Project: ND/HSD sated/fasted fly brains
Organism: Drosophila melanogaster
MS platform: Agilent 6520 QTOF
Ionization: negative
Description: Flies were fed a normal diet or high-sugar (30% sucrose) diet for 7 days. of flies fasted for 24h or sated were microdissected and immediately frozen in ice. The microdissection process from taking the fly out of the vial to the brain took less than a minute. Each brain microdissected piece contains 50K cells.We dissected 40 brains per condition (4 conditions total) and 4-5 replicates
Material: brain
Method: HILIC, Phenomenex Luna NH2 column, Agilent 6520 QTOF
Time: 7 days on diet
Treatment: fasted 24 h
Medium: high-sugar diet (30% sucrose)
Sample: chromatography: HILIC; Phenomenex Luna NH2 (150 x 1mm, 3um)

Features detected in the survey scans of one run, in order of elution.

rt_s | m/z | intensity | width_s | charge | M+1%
1412 | 490.801 | 1.6e3 | 114 | - | -
1412 | 499.842 | 1.4e3 | 50 | - | -
1412 | 502.837 | 1.1e3 | 35 | - | -
1412 | 364.888 | 1.1e3 | 70 | - | -
1412 | 339.899 | 9.4e2 | 10 | - | -
1412 | 212.911 | 9.4e2 | 14 | - | -
1412 | 381.903 | 8.7e2 | 31 | - | -
1412 | 275.877 | 8.5e2 | 7 | - | -
1413 | 372.865 | 1.6e3 | 23 | - | -
1413 | 157.125 | 1.2e3 | 17 | - | -
1413 | 516.799 | 7.9e2 | 23 | - | -
1413 | 699.797 | 7.8e2 | 41 | - | -
1413 | 152.932 | 7.1e2 | 38 | - | -
1414 | 254.906 | 1.6e3 | 64 | - | -
1414 | 478.838 | 8.9e2 | 73 | - | -
1414 | 595.797 | 8.9e2 | 37 | - | -
1414 | 621.827 | 7.9e2 | 37 | - | -
1414 | 726.789 | 7.5e2 | 109 | 1 | 44
1416 | 416.872 | 1.5e3 | 65 | - | -
1416 | 330.906 | 1.4e3 | 15 | - | -
1416 | 317.890 | 6.4e2 | 46 | - | -
1416 | 865.739 | 6.3e2 | 49 | 1 | 50
1418 | 252.924 | 1.5e3 | 66 | - | -
1418 | 630.787 | 7.1e2 | 6 | - | -
1419 | 259.923 | 1.7e3 | 4 | - | -
1419 | 364.892 | 9.5e2 | 8 | - | -
1420 | 330.846 | 7.9e2 | 12 | - | -
1420 | 593.774 | 7.2e2 | 31 | - | -
1420 | 544.849 | 7.0e2 | 16 | - | -
1420 | 332.881 | 6.5e2 | 8 | - | -
1421 | 657.793 | 1.2e3 | 44 | - | -
1421 | 354.957 | 1.0e3 | 81 | - | -
1421 | 254.960 | 9.0e2 | 9 | - | -
1421 | 432.833 | 8.9e2 | 24 | - | -
1421 | 597.819 | 7.6e2 | 15 | - | -
1421 | 191.021 | 6.9e2 | 24 | - | -
1421 | 672.752 | 6.8e2 | 32 | - | -
1421 | 348.852 | 6.3e2 | 5 | - | -
1422 | 374.852 | 1.2e3 | 43 | - | -
1422 | 314.890 | 1.1e3 | 9 | - | -
1423 | 255.234 | 9.3e2 | 46 | - | -
1423 | 491.801 | 6.9e2 | 43 | - | -
1425 | 612.786 | 1.2e3 | 95 | - | -
1425 | 761.767 | 8.5e2 | 66 | - | -
1425 | 313.903 | 7.1e2 | 27 | - | -
1425 | 522.834 | 6.4e2 | 14 | - | -
1426 | 212.914 | 1.2e3 | 28 | - | -
1426 | 285.049 | 8.8e2 | 34 | - | -
1426 | 372.967 | 7.9e2 | 23 | - | -
1426 | 492.800 | 6.7e2 | 48 | - | -
1426 | 285.098 | 6.4e2 | 25 | - | -
1427 | 415.874 | 1.6e3 | 55 | - | -
1427 | 555.818 | 6.4e2 | 11 | - | -
1428 | 596.816 | 1.4e3 | 35 | - | -
1428 | 501.838 | 1.2e3 | 43 | - | -
1429 | 442.016 | 1.8e3 | 17 | - | -
1429 | 314.900 | 1.1e3 | 7 | - | -
1430 | 212.910 | 1.0e3 | 10 | - | -
1430 | 595.801 | 8.0e2 | 14 | - | -
1430 | 614.781 | 7.2e2 | 66 | - | -
1431 | 339.897 | 1.1e3 | 73 | - | -
1431 | 285.045 | 9.5e2 | 11 | - | -
1431 | 544.846 | 8.8e2 | 19 | - | -
1431 | 762.762 | 8.3e2 | 34 | - | -
1432 | 291.087 | 8.7e2 | 35 | - | -
1433 | 176.931 | 1.4e3 | 38 | - | -
1433 | 759.769 | 9.1e2 | 109 | - | -
1433 | 733.775 | 6.8e2 | 9 | - | -
1434 | 442.869 | 1.4e3 | 154 | - | -
1434 | 330.845 | 1.0e3 | 27 | - | -
1434 | 254.952 | 7.7e2 | 14 | - | -
1434 | 431.833 | 6.7e2 | 46 | - | -
1435 | 197.041 | 1.6e3 | 18 | - | -
1435 | 560.805 | 1.1e3 | 20 | - | -
1435 | 287.912 | 8.1e2 | 13 | - | -
1435 | 295.891 | 7.2e2 | 9 | - | -
1436 | 455.835 | 1.5e3 | 113 | - | -
1436 | 196.905 | 1.4e3 | 36 | - | -
1436 | 337.059 | 7.3e2 | 12 | - | -
1437 | 379.909 | 1.0e3 | 100 | - | -
1437 | 699.800 | 9.0e2 | 51 | - | -
1437 | 235.916 | 8.0e2 | 9 | - | -
1438 | 199.000 | 9.4e2 | 32 | - | -
1438 | 208.071 | 8.5e2 | 21 | - | -
1439 | 354.953 | 9.0e2 | 13 | - | -
1439 | 291.085 | 7.9e2 | 9 | - | -
1439 | 356.847 | 7.8e2 | 25 | - | -
1439 | 623.817 | 7.1e2 | 27 | - | -
1439 | 319.887 | 7.0e2 | 34 | - | -
1439 | 253.019 | 6.7e2 | 27 | - | -
1440 | 684.790 | 6.4e2 | 22 | - | -
1440 | 551.818 | 6.4e2 | 16 | - | -
1442 | 427.009 | 1.0e3 | 6 | - | -
1442 | 432.827 | 7.1e2 | 7 | - | -
1443 | 595.792 | 9.3e2 | 7 | - | -
1444 | 150.942 | 8.3e2 | 10 | - | -
1444 | 516.811 | 8.2e2 | 10 | - | -
1445 | 427.006 | 1.1e3 | 9 | - | -
1445 | 604.813 | 6.5e2 | 46 | - | -
1446 | 413.876 | 1.4e3 | 13 | - | -
1446 | 168.963 | 9.6e2 | 8 | - | -
1446 | 595.803 | 8.2e2 | 10 | - | -
1446 | 276.879 | 7.7e2 | 22 | - | -
1447 | 413.825 | 1.3e3 | 11 | - | -
1447 | 399.863 | 1.3e3 | 73 | - | -
1447 | 343.994 | 1.0e3 | 21 | - | -
1447 | 701.793 | 7.0e2 | 20 | 1 | 61
1447 | 362.891 | 6.7e2 | 14 | - | -
1448 | 186.975 | 1.6e3 | 88 | - | -
1448 | 838.744 | 8.4e2 | 46 | - | -
1448 | 452.825 | 7.6e2 | 32 | - | -
1448 | 332.896 | 6.4e2 | 8 | - | -
1449 | 560.805 | 1.2e3 | 37 | - | -
1449 | 276.930 | 9.2e2 | 7 | - | -
1450 | 288.909 | 1.8e3 | 28 | - | -
1450 | 260.920 | 1.6e3 | 49 | - | -
1450 | 502.837 | 9.6e2 | 42 | - | -
1451 | 272.882 | 1.3e3 | 36 | - | -
1451 | 684.786 | 6.8e2 | 62 | - | -
1452 | 560.807 | 1.2e3 | 85 | - | -
1452 | 208.069 | 7.9e2 | 30 | - | -
1452 | 174.057 | 6.4e2 | 29 | - | -
1453 | 199.000 | 8.8e2 | 6 | - | -
1453 | 357.883 | 8.1e2 | 15 | - | -
1453 | 623.824 | 7.1e2 | 16 | - | -
1454 | 390.865 | 1.0e3 | 27 | - | -
1454 | 176.979 | 7.6e2 | 31 | - | -
1455 | 786.758 | 7.0e2 | 43 | - | -
1456 | 291.088 | 7.0e2 | 19 | - | -
1457 | 332.887 | 8.3e2 | 7 | - | -
1457 | 236.913 | 7.3e2 | 25 | - | -
1458 | 358.880 | 1.7e3 | 166 | - | -
1458 | 431.829 | 7.1e2 | 16 | - | -
1459 | 252.924 | 1.3e3 | 43 | - | -
1460 | 426.021 | 8.2e2 | 18 | - | -
1460 | 598.822 | 6.9e2 | 42 | - | -
1461 | 196.907 | 1.5e3 | 9 | - | -
1461 | 596.815 | 1.3e3 | 37 | - | -
1461 | 313.900 | 8.8e2 | 27 | - | -
1461 | 317.891 | 7.4e2 | 32 | - | -
1463 | 550.768 | 6.5e2 | 8 | - | -
1464 | 413.858 | 1.5e3 | 17 | - | -
1464 | 374.855 | 1.2e3 | 27 | - | -
1464 | 581.811 | 7.6e2 | 127 | - | -
1465 | 276.930 | 1.0e3 | 33 | - | -
1466 | 150.940 | 1.3e3 | 37 | - | -
1467 | 415.875 | 1.6e3 | 18 | - | -
1467 | 734.770 | 1.1e3 | 79 | - | -
1467 | 253.018 | 8.0e2 | 18 | - | -
1469 | 330.904 | 1.5e3 | 63 | - | -
1469 | 442.867 | 1.1e3 | 20 | - | -
1469 | 199.000 | 8.2e2 | 18 | - | -
1469 | 255.232 | 8.1e2 | 10 | - | -
1470 | 176.932 | 1.4e3 | 28 | - | -
1470 | 176.045 | 1.2e3 | 10 | - | -
1470 | 155.061 | 1.1e3 | 42 | - | -
1470 | 838.749 | 8.5e2 | 14 | - | -
1470 | 372.968 | 8.1e2 | 30 | - | -
1470 | 332.893 | 7.1e2 | 10 | - | -
1470 | 562.849 | 6.3e2 | 7 | - | -
1471 | 413.873 | 1.4e3 | 5 | - | -
1471 | 276.880 | 8.6e2 | 21 | - | -
1472 | 354.856 | 1.3e3 | 36 | - | -
1472 | 354.955 | 1.1e3 | 28 | - | -
1472 | 287.914 | 7.9e2 | 46 | - | -
1473 | 196.905 | 1.3e3 | 23 | - | -
1473 | 254.957 | 9.1e2 | 38 | - | -
1473 | 983.998 | 8.5e2 | 78 | - | -
1474 | 378.991 | 8.8e2 | 23 | - | -
1474 | 285.049 | 8.0e2 | 34 | - | -
1474 | 348.856 | 7.9e2 | 46 | - | -
1474 | 195.938 | 7.2e2 | 14 | - | -
1475 | 253.021 | 8.3e2 | 10 | - | -
1476 | 356.846 | 6.8e2 | 10 | - | -
1477 | 595.798 | 8.2e2 | 12 | - | -
1477 | 478.834 | 7.9e2 | 43 | - | -
1477 | 550.770 | 7.6e2 | 13 | - | -
1477 | 295.888 | 6.4e2 | 24 | - | -
1479 | 275.882 | 9.7e2 | 31 | - | -
1479 | 684.786 | 7.1e2 | 43 | - | -
1479 | 400.860 | 6.7e2 | 80 | - | -
1480 | 214.912 | 1.9e3 | 12 | - | -
1480 | 254.907 | 1.6e3 | 25 | - | -
1481 | 622.822 | 1.4e3 | 201 | - | -
1481 | 155.058 | 1.0e3 | 11 | - | -
1483 | 553.818 | 1.2e3 | 140 | - | -
1484 | 415.873 | 1.8e3 | 22 | - | -
1484 | 138.937 | 1.5e3 | 84 | - | -
1484 | 431.834 | 6.9e2 | 36 | - | -
1484 | 138.975 | 6.7e2 | 7 | - | -
1485 | 176.977 | 7.9e2 | 25 | - | -
1486 | 314.896 | 1.5e3 | 21 | - | -
1487 | 272.886 | 1.1e3 | 7 | - | -
1487 | 176.933 | 1.1e3 | 11 | - | -
1488 | 658.786 | 9.5e2 | 8 | 1 | 59
1489 | 452.826 | 6.6e2 | 6 | - | -
1489 | 598.818 | 6.4e2 | 8 | - | -
1490 | 176.930 | 1.3e3 | 33 | - | -
1490 | 595.800 | 8.3e2 | 8 | - | -
1491 | 339.898 | 1.2e3 | 9 | - | -
